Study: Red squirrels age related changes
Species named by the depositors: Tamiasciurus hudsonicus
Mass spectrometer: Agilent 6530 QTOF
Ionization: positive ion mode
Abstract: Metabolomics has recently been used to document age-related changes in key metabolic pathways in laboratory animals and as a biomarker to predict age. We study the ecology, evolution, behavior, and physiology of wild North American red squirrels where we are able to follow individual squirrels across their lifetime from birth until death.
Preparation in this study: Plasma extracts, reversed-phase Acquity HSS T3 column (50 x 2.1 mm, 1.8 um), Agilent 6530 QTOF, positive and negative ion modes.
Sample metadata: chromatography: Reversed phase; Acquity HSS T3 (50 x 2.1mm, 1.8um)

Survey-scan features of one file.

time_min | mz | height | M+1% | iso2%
0.50 | 129.980 | 2.8e4 | - | -
0.51 | 125.987 | 1.4e6 | 4 | 1
0.51 | 110.009 | 7.6e5 | 16 | 14
0.51 | 84.960 | 4.5e5 | 1 | 1
0.51 | 151.036 | 3.3e5 | 18 | 14
0.51 | 214.918 | 2.1e5 | 4 | -
0.51 | 239.967 | 1.5e5 | 19 | 16
0.51 | 198.940 | 1.2e5 | 16 | 16
0.51 | 167.013 | 1.0e5 | 6 | -
0.51 | 223.989 | 8.7e4 | - | -
0.51 | 255.945 | 6.8e4 | 7 | -
0.51 | 344.876 | 4.0e4 | 7 | -
0.51 | 225.988 | 2.7e4 | 20 | 10
0.52 | 328.899 | 3.7e4 | 19 | 16
0.52 | 458.857 | 2.9e4 | - | -
0.52 | 224.991 | 2.7e4 | - | -
0.55 | 152.948 | 3.3e4 | - | -
0.55 | 288.923 | 5.2e4 | - | -
0.55 | 220.935 | 2.8e4 | - | -
0.55 | 424.898 | 2.7e4 | - | -
0.56 | 226.953 | 2.0e5 | - | -
0.56 | 90.977 | 9.9e4 | - | -
0.56 | 158.965 | 6.7e4 | - | -
0.56 | 242.926 | 5.9e4 | - | -
0.56 | 362.927 | 3.0e4 | - | -
0.58 | 216.923 | 5.7e4 | - | -
0.60 | 296.065 | 4.8e4 | 9 | -
0.61 | 280.091 | 5.8e4 | 10 | -
0.64 | 193.133 | 4.5e4 | - | -
0.64 | 279.170 | 3.9e4 | - | -
0.64 | 260.990 | 3.6e4 | - | -
0.64 | 156.022 | 3.1e4 | - | -
0.65 | 61.024 | 1.6e5 | - | -
0.65 | 118.067 | 1.6e5 | 6 | -
0.65 | 140.047 | 7.7e4 | 7 | -
0.65 | 136.028 | 3.3e4 | - | -
0.65 | 114.047 | 3.3e4 | - | -
0.68 | 629.151 | 6.7e4 | - | -
0.68 | 651.129 | 2.5e4 | 25 | -
0.70 | 162.110 | 6.2e4 | 9 | -
0.70 | 258.107 | 3.2e4 | 10 | -
0.73 | 331.053 | 9.2e4 | 12 | 10
0.73 | 236.996 | 4.7e4 | 7 | 2
0.74 | 315.079 | 1.2e6 | 12 | 2
0.74 | 215.015 | 1.0e6 | 6 | 2
0.74 | 230.989 | 7.3e4 | 7 | 9
0.74 | 429.024 | 5.2e4 | 14 | 4
0.75 | 129.017 | 4.7e4 | - | -
0.75 | 407.042 | 3.2e4 | 14 | 6
0.75 | 293.098 | 2.7e6 | 12 | 2
0.90 | 118.086 | 5.7e5 | 6 | 1
0.90 | 72.081 | 4.3e5 | 5 | -
0.90 | 130.050 | 8.9e4 | 6 | -
0.90 | 152.034 | 4.0e4 | 8 | -
0.93 | 204.123 | 5.5e4 | 11 | 1
0.95 | 276.828 | 3.4e4 | 35 | -
0.96 | 130.084 | 4.7e4 | 9 | -
0.96 | 288.203 | 2.5e4 | 18 | -
1.00 | 150.058 | 3.0e5 | 7 | 5
1.00 | 133.032 | 4.9e4 | 7 | -
1.00 | 104.053 | 3.1e4 | 6 | 5
1.02 | 169.036 | 3.1e5 | 7 | 1
1.03 | 193.096 | 2.5e4 | 12 | -
1.05 | 215.016 | 7.8e5 | 7 | 2
1.05 | 230.990 | 5.3e4 | 7 | 9
1.05 | 407.042 | 3.9e4 | 14 | -
1.05 | 147.030 | 3.3e4 | - | -
1.05 | 129.018 | 9.7e4 | - | -
1.05 | 175.023 | 4.3e4 | 8 | 2
1.05 | 139.002 | 4.0e4 | 7 | -
1.05 | 157.014 | 2.5e4 | - | -
1.22 | 130.051 | 7.4e4 | 7 | -
1.24 | 129.052 | 1.3e5 | - | -
1.35 | 182.081 | 7.6e5 | 10 | 1
1.35 | 165.054 | 1.1e5 | 10 | 1
1.35 | 136.075 | 5.2e4 | 9 | -
1.54 | 132.102 | 2.5e6 | 7 | 1
1.54 | 86.097 | 1.1e6 | 6 | -
1.54 | 154.083 | 2.6e4 | - | -
1.65 | 218.139 | 2.5e4 | 13 | -
1.66 | 177.102 | 8.0e4 | 11 | 2
1.72 | 131.075 | 1.4e5 | - | -
1.84 | 153.064 | 2.5e4 | - | -
1.92 | 162.059 | 9.7e5 | 7 | 5
2.15 | 458.272 | 3.4e4 | 24 | 5
2.16 | 229.640 | 1.1e5 | 25 | -
2.24 | 209.092 | 4.8e4 | 13 | 19
2.33 | 173.078 | 2.4e4 | 8 | -
2.57 | 166.052 | 2.8e6 | 10 | 1
2.57 | 120.049 | 5.6e5 | 9 | -
2.58 | 188.033 | 3.4e4 | 11 | -
2.71 | 122.057 | 7.2e4 | 6 | -
2.71 | 100.075 | 3.9e4 | 7 | -
2.81 | 233.619 | 2.7e4 | 27 | -
3.16 | 152.071 | 7.6e4 | 9 | 1
3.16 | 174.053 | 2.5e4 | 11 | -
3.33 | 237.158 | 2.9e4 | 26 | -
3.49 | 435.696 | 3.5e4 | 42 | -
3.53 | 157.084 | 2.8e4 | 8 | -
3.56 | 181.072 | 5.6e4 | 9 | -
